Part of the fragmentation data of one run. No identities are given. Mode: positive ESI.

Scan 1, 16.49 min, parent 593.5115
237.198	2
239.215	5
245.145	17
257.193	12
263.158	20
311.166	6
313.197	89
319.303	5
337.221	80
339.327	8
353.081	6
501.362	12
519.425	3
574.814	3
575.419	100

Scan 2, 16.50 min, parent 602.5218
149.118	24
163.162	33
175.169	19
245.183	39
246.186	19
247.228	23
263.182	81
264.173	36
265.188	89
266.209	32
319.237	100
320.228	59
337.210	28
339.223	68
340.246	45
509.377	21
510.370	36
527.467	43
528.446	69
545.348	42
546.470	68
584.491	23

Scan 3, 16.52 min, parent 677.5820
242.917	4
337.250	6
339.289	12
355.344	5
356.351	6
377.241	5
378.468	7
379.381	11
380.305	24
381.368	3
382.328	4
395.330	6
397.438	3
407.162	4
572.444	3
580.259	2
600.577	29
603.639	4
631.242	6
642.326	7
659.480	3
660.474	100

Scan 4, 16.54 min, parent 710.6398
293.116	15
294.328	4
311.278	10
365.387	14
369.235	4
411.325	55
419.405	5
437.340	99
439.371	100
465.345	47
467.325	38
493.494	33
521.514	46
549.445	22
552.142	4
565.413	6
575.420	5
577.598	63
639.993	11
665.158	71
674.316	4
693.385	56

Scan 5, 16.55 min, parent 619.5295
337.280	5
339.190	5
433.361	2
447.335	2
509.382	5
527.449	35
545.395	25
583.469	5
601.436	100

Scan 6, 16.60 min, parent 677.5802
225.090	4
249.260	4
288.152	7
321.133	3
337.277	7
339.286	11
355.291	8
356.247	7
364.183	2
379.301	12
380.358	14
405.285	3
490.499	4
516.441	5
519.411	2
600.506	18
621.533	3
642.589	2
643.724	2
659.404	6
660.400	100

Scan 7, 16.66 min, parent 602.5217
149.156	22
161.129	21
163.068	31
175.196	23
177.122	23
245.259	49
247.202	22
263.193	77
264.211	41
265.195	94
266.172	40
319.219	100
320.240	56
337.155	25
339.212	76
340.245	57
510.396	44
527.499	37
528.454	99
545.409	54
546.426	98
584.500	31

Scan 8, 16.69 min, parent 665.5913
182.048	15
287.091	3
311.111	30
327.252	21
339.228	9
352.909	5
361.235	8
367.364	4
383.340	100
409.314	93
512.587	9
553.320	9
602.193	14
608.745	29
630.589	30
647.636	5
648.458	41
649.025	22

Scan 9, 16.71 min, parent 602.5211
149.130	26
163.078	26
175.133	22
245.158	37
246.199	19
247.218	23
263.172	78
264.181	30
265.197	72
266.218	36
319.235	100
320.212	53
337.235	30
339.235	76
340.222	36
509.344	21
510.373	30
527.431	42
528.405	78
545.464	48
546.436	69
584.436	23

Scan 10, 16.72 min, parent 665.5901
295.364	2
335.408	11
337.000	2
339.343	41
340.234	5
341.313	8
353.209	100
366.319	6
381.351	10
383.256	26
385.173	11
409.360	14
425.433	12
552.205	13
609.066	15
647.818	3
648.412	6

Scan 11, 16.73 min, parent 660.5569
269.210	2
287.168	10
295.223	5
313.191	100
314.249	2
339.206	47
341.401	3
361.198	6
387.338	8
600.689	2
625.413	21
642.735	3
643.498	76

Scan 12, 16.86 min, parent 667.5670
195.010	26
301.225	17
303.232	14
311.309	100
312.242	35
326.873	14
329.274	33
337.320	61
357.171	26
359.287	99
363.223	14
365.412	15
367.091	6
383.413	12
385.266	65
387.318	68
409.321	11
411.136	12
465.323	14
649.125	26
649.634	29
650.407	12

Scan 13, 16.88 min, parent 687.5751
207.096	4
267.017	4
267.966	4
281.032	3
282.115	4
333.347	3
341.022	25
341.973	30
342.945	27
344.017	27
355.070	12
356.012	16
357.145	20
358.014	11
359.855	3
360.802	3
428.969	26
429.918	54
430.997	78
431.965	100
669.416	4
670.545	7

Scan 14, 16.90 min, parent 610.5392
245.188	3
263.163	7
311.321	2
313.231	100
331.010	4
337.220	59
339.259	3
575.413	81
592.821	13
593.411	21

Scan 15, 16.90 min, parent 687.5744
221.198	4
224.177	4
269.002	5
312.198	4
333.217	5
339.245	5
340.221	6
341.132	28
342.086	37
343.096	26
344.000	22
355.007	9
356.028	10
357.063	15
358.041	12
428.976	34
429.959	59
431.008	89
431.945	100
447.806	5
669.476	4
670.462	13

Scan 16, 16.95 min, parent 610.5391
263.275	7
313.197	100
330.946	4
337.210	58
339.225	3
575.411	79
592.731	8
593.390	22

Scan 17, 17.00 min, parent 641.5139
303.175	30
305.286	6
337.285	21
339.259	22
341.279	4
342.120	3
359.172	100
361.209	36
605.536	7
623.392	4

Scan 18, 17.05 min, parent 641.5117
303.143	24
305.090	7
337.187	21
339.230	24
340.242	3
341.386	12
342.350	2
359.148	100
361.185	36
367.218	3
385.358	5
605.533	9
622.622	3
623.443	10

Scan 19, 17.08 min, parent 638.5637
283.330	4
311.272	3
337.336	4
339.255	11
340.324	12
341.356	17
365.256	6
367.370	5
602.552	2
603.410	100
620.357	10
621.409	69

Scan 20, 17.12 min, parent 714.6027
294.267	13
311.277	11
312.197	13
337.292	8
341.325	34
367.274	42
368.268	76
369.260	27
385.216	11
386.369	10
433.321	8
439.418	9
440.286	14
457.436	7
573.473	16
597.550	13
598.550	10
678.233	9
679.452	8
695.833	9
696.520	58
697.466	100

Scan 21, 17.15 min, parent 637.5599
337.178	9
338.201	13
339.171	9
340.211	11
340.836	2
368.238	2
601.568	3
602.435	100
619.305	6
620.411	93

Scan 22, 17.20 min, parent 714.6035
293.352	16
294.317	6
311.270	15
337.341	7
367.298	34
368.252	52
369.342	15
385.335	4
386.320	4
415.300	5
417.301	13
439.286	3
440.375	5
573.399	14
597.473	9
598.492	6
629.591	4
669.654	6
678.425	8
679.506	18
696.543	39
697.510	100

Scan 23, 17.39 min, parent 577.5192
135.103	11
137.109	5
139.094	2
149.066	9
151.067	8
153.132	3
163.154	8
221.268	4
239.128	30
247.187	30
264.235	2
265.229	100
297.282	2
313.171	32
321.313	15
503.513	11

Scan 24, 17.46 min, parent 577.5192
135.110	13
137.114	5
149.185	13
151.057	9
153.087	3
163.188	4
177.219	3
191.011	2
205.161	2
209.057	3
221.242	4
239.052	23
247.208	27
264.254	3
265.161	100
285.254	2
297.139	4
303.228	3
313.211	26
321.210	13
503.354	12

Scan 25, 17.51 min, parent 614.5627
250.230	9
262.308	9
264.226	3
313.240	29
314.304	28
315.345	41
327.310	5
339.312	21
340.320	17
341.343	53
352.322	2
439.359	8
453.383	31
509.529	5
522.547	4
579.543	100
596.414	37
597.315	75

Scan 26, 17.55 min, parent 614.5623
262.285	3
313.304	27
314.325	58
315.356	25
327.140	10
339.298	22
340.365	47
341.237	38
355.224	2
439.421	4
453.299	37
579.419	91
596.713	45
597.512	100

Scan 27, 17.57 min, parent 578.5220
135.119	12
137.108	6
149.110	10
151.116	9
163.149	7
165.130	8
177.133	4
191.207	2
221.142	4
239.103	31
240.082	8
247.177	29
248.184	10
265.207	100
266.201	36
297.216	4
313.201	22
314.212	9
321.210	12
322.270	5
503.454	8
504.432	8

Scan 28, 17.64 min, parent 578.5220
135.100	12
137.107	8
149.084	11
150.075	4
151.144	6
163.084	5
165.142	9
177.109	3
221.123	4
239.135	27
240.086	9
247.230	28
248.222	13
265.183	100
266.197	45
297.234	3
313.213	25
314.229	13
321.190	14
322.263	5
503.453	9
504.403	9

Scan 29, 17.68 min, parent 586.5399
198.000	5
306.135	9
337.273	4
340.195	32
364.449	100
431.273	19
542.308	11
542.909	4

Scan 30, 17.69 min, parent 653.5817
221.136	11
227.248	12
263.288	13
269.180	14
287.271	12
291.220	11
297.293	28
313.270	62
315.246	14
339.306	29
341.160	18
355.237	49
356.173	59
367.254	100
371.342	12
379.121	82
380.288	64
561.545	35
576.516	41
579.569	17
597.543	29
635.417	15

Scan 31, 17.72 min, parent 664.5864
271.092	2
337.226	15
341.312	8
342.354	15
343.274	15
364.864	2
367.366	24
373.086	2
509.586	2
550.642	2
552.347	12
555.264	2
600.860	2
608.361	14
629.403	96
646.744	9
647.589	100

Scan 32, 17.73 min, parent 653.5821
185.199	19
201.258	17
215.135	14
265.262	15
287.184	15
295.259	13
297.362	16
313.248	42
315.282	14
323.267	18
339.378	19
341.219	23
355.282	31
356.217	56
367.263	100
369.351	14
379.229	47
380.160	72
561.574	21
576.493	46
579.513	26
635.611	15

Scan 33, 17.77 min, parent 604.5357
149.132	11
163.124	7
177.126	5
247.211	27
248.198	13
263.165	8
264.254	5
265.180	100
266.192	37
319.218	8
320.169	6
321.208	13
322.217	6
323.222	3
339.255	30
340.260	18
341.228	6
342.265	4
511.493	4
512.477	4
529.459	15
530.522	16

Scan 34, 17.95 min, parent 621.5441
247.219	6
265.153	8
283.115	4
337.388	4
339.249	34
341.358	5
353.302	3
511.485	10
529.534	50
547.422	19
585.605	3
602.925	3
603.468	100

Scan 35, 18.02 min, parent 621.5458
247.192	5
263.213	3
265.163	11
283.046	6
337.291	6
339.227	37
341.209	8
511.395	10
529.416	47
529.949	2
547.385	18
585.513	5
603.465	100

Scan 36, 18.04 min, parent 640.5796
263.140	2
283.200	4
311.112	3
337.253	23
338.265	22
339.232	67
340.224	96
341.196	69
342.261	36
343.168	8
359.770	3
367.278	12
465.432	4
479.276	4
603.540	5
604.479	92
605.554	100
621.591	12
622.449	98
623.446	77

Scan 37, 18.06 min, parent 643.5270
303.161	11
305.270	14
312.235	3
337.157	7
339.250	45
341.294	9
359.177	49
361.165	100
363.328	5
369.199	4
387.244	3
578.579	17
579.487	9
606.490	4
607.517	5
624.434	19
625.500	14

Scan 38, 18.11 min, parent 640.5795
337.208	13
338.225	19
339.249	60
340.264	70
341.238	56
342.229	35
343.295	7
367.300	7
479.397	3
603.497	3
604.452	100
605.460	62
621.800	25
622.517	82
623.417	34

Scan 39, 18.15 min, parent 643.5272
264.160	3
265.297	3
303.248	12
305.190	19
312.216	3
319.320	2
337.286	12
339.234	53
341.232	17
343.391	3
348.244	3
359.154	68
361.177	100
363.256	10
369.254	6
384.212	7
578.592	19
579.597	12
606.467	10
607.460	6
624.461	24
625.387	11

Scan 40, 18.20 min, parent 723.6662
421.324	16
423.278	92
424.295	83
425.354	16
426.408	9
443.330	21
449.352	42
450.265	17
451.329	8
452.535	10
485.342	13
576.454	23
577.450	7
578.561	8
603.478	73
604.499	66
621.516	16
660.577	67
678.593	100
688.638	7
705.442	11
706.195	23

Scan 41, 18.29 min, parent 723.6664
385.193	13
421.326	9
423.339	32
424.217	100
425.375	48
426.445	19
443.291	33
449.403	31
450.203	56
576.466	30
578.628	34
593.140	8
599.348	18
603.559	21
604.526	84
621.284	23
655.267	14
660.551	79
678.505	48
705.172	11
705.757	35
706.498	26

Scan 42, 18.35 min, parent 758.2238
221.151	4
248.896	5
265.008	6
266.969	5
281.011	100
298.751	6
324.935	2
340.970	18
354.985	8
414.889	8
428.974	26
460.345	2
462.313	3
463.304	4
464.307	7
502.852	39
570.396	2
595.536	2
596.411	6
600.458	2
722.394	4
740.463	26

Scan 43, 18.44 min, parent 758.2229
221.041	4
248.987	4
264.987	7
267.035	4
281.024	100
324.929	3
340.986	21
354.995	9
414.948	8
428.953	29
436.381	3
460.274	2
462.266	3
463.266	3
464.284	5
502.861	36
596.407	5
600.514	3
722.431	4
740.481	23

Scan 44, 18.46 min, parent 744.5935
197.141	4
337.306	5
397.395	7
398.347	12
399.349	5
447.326	10
449.353	21
461.387	4
463.377	6
470.436	4
471.256	6
487.354	11
488.481	5
551.575	5
571.501	13
573.520	12
597.511	24
599.588	6
603.507	21
709.418	18
726.462	7
727.446	100

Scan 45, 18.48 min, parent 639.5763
264.271	2
283.257	2
311.310	4
337.314	9
338.222	20
339.218	21
340.325	26
341.262	32
342.220	47
359.180	7
365.385	2
366.269	6
368.348	2
502.753	5
548.629	3
604.406	100
621.360	12
622.379	69

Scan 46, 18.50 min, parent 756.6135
201.206	4
241.227	4
259.248	4
287.192	3
311.299	4
337.228	5
411.281	12
435.276	23
437.281	6
459.310	17
461.303	17
463.292	29
487.290	7
489.323	8
569.381	13
571.392	9
595.391	24
597.415	7
599.402	24
623.377	5
721.481	17
739.470	100

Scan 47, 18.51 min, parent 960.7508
337.361	13
491.387	21
503.477	18
529.339	17
574.992	11
575.570	15
599.451	11
601.622	100
627.388	23
653.370	12
680.425	13
830.767	17
863.467	14
872.629	30
891.574	76
892.248	16
909.309	78
909.868	25
914.413	20
924.730	19
926.731	34
942.779	94

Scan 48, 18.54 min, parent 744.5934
197.131	7
313.273	6
397.335	5
398.277	6
447.336	18
449.318	21
461.347	7
463.418	5
471.334	7
487.355	9
488.391	7
489.371	6
551.647	4
571.415	17
573.471	23
583.510	7
589.502	5
597.378	22
599.516	8
603.478	19
709.435	14
727.449	100

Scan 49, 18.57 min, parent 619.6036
251.227	12
262.219	5
263.201	20
264.220	36
265.306	26
266.212	7
280.274	7
281.251	6
321.336	7
332.334	5
335.289	6
341.210	10
355.425	8
356.405	5
357.391	6
363.312	11
527.569	10
545.460	17
584.569	7
589.233	6
600.505	19
601.468	100

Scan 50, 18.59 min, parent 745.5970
197.178	6
313.238	5
415.366	5
447.380	4
448.128	10
449.251	21
450.411	15
464.545	5
489.453	30
490.464	6
563.507	10
572.274	14
572.898	10
573.492	12
574.397	27
584.535	8
598.488	29
604.584	18
685.575	7
710.587	13
727.586	34
728.596	100

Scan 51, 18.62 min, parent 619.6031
246.266	6
251.298	10
262.250	8
265.311	28
266.295	8
279.336	7
280.214	9
313.327	7
319.288	7
320.365	4
332.375	3
335.364	9
341.340	6
355.375	7
356.364	15
363.380	5
521.429	5
527.475	33
545.555	19
584.600	7
600.878	29
601.524	100

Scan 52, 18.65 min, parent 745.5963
197.069	8
244.201	8
351.282	7
423.252	6
447.365	15
448.483	8
449.356	17
450.380	21
462.492	6
463.367	7
478.265	7
489.328	31
571.467	7
572.472	16
573.472	27
574.351	65
597.264	12
598.395	16
604.485	22
710.514	29
727.477	37
728.476	100

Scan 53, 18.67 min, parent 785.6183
437.312	8
438.286	21
439.394	19
462.274	13
463.280	22
464.336	30
465.303	21
487.255	8
488.328	8
489.410	11
490.434	6
491.504	7
529.417	10
596.409	9
597.452	18
599.432	10
622.422	9
623.420	20
749.534	10
766.844	11
767.535	100
768.525	8

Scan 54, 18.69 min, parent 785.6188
437.294	14
438.309	27
439.405	17
462.280	8
463.315	21
464.258	28
465.361	17
486.301	10
487.377	7
488.386	8
489.316	16
490.417	8
529.365	7
596.445	11
597.396	17
598.513	8
599.452	10
622.370	8
623.352	16
749.657	11
767.475	100
768.604	10

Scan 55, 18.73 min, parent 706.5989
201.196	3
261.139	4
263.182	3
407.217	5
409.245	47
411.278	14
433.301	4
435.278	35
437.289	16
461.289	12
463.312	100
465.312	14
489.274	6
491.330	8
517.275	3
519.340	10
544.854	3
545.374	88
573.410	45
601.445	5
671.455	21
689.411	82

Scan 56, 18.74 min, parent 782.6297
201.090	7
227.139	4
267.128	6
285.207	6
287.257	5
293.185	11
311.215	17
337.203	7
437.286	65
461.313	28
463.306	51
485.279	14
487.315	16
489.319	15
511.316	12
541.308	5
543.376	4
595.371	22
597.431	15
621.428	28
747.436	13
765.476	100

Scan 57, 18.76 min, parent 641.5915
165.094	8
203.091	3
264.190	12
269.182	3
293.233	5
311.328	18
329.043	7
337.270	10
342.202	14
355.198	8
359.251	45
361.316	13
367.227	16
381.000	2
405.052	7
491.318	5
504.828	9
567.672	7
572.815	11
581.678	6
605.636	2
623.461	100

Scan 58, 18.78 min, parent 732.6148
261.133	3
433.274	2
435.266	21
437.272	13
461.326	9
463.299	31
465.346	2
571.413	36
599.430	17
697.454	11
715.439	100

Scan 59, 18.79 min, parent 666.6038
263.140	2
300.220	4
336.228	2
337.315	6
339.392	17
341.236	2
354.685	2
367.335	23
369.279	18
370.317	4
393.227	7
493.438	4
554.472	3
598.002	3
630.522	7
631.424	20
648.633	100
649.531	28
657.086	3

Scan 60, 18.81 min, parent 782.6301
201.091	9
267.302	5
269.222	5
285.201	5
293.188	16
311.208	24
337.336	5
437.282	100
461.300	23
463.279	40
485.273	14
487.259	17
489.408	14
511.339	15
517.270	5
541.445	6
595.397	21
597.414	16
599.386	6
621.396	31
747.509	13
765.480	100

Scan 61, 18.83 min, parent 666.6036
199.052	5
228.131	4
251.226	4
339.210	24
352.954	4
367.260	41
368.411	3
369.250	14
393.234	13
449.273	3
462.328	4
469.364	2
575.395	8
631.154	25
631.760	4
632.725	7
648.539	100
649.522	28

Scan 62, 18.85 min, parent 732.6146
201.074	2
261.202	3
337.281	2
435.287	22
437.288	13
461.325	9
463.301	30
465.299	2
545.314	3
571.392	36
573.399	2
599.441	15
697.425	10
715.442	100
716.026	3

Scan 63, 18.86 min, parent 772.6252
195.125	9
197.046	100
237.149	14
262.941	10
271.181	9
313.280	9
435.184	9
441.352	9
450.526	9
459.385	9
489.345	37
490.412	11
515.310	48
516.455	14
535.431	8
599.435	43
600.439	52
601.422	21
709.532	9
727.468	65
754.406	42
755.487	20

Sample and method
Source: Mus musculus
Instrument: LTQ-FT Thermo Scientific
Preparation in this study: Lipid droplets isolated from mouse liver, lipids extracted, diluted 1:50 for TG and 1:3 for phospholipids; reverse-phase C18 UHPLC (Hypersil GOLD) with positive ESI on LTQ-FT Ultra.
Genotype: wild type
Treatment: fasted, normal chow diet
Material: hepatocyte lipid droplets
Method: phospholipid positive mode LC-MS, FT-ICR
Project: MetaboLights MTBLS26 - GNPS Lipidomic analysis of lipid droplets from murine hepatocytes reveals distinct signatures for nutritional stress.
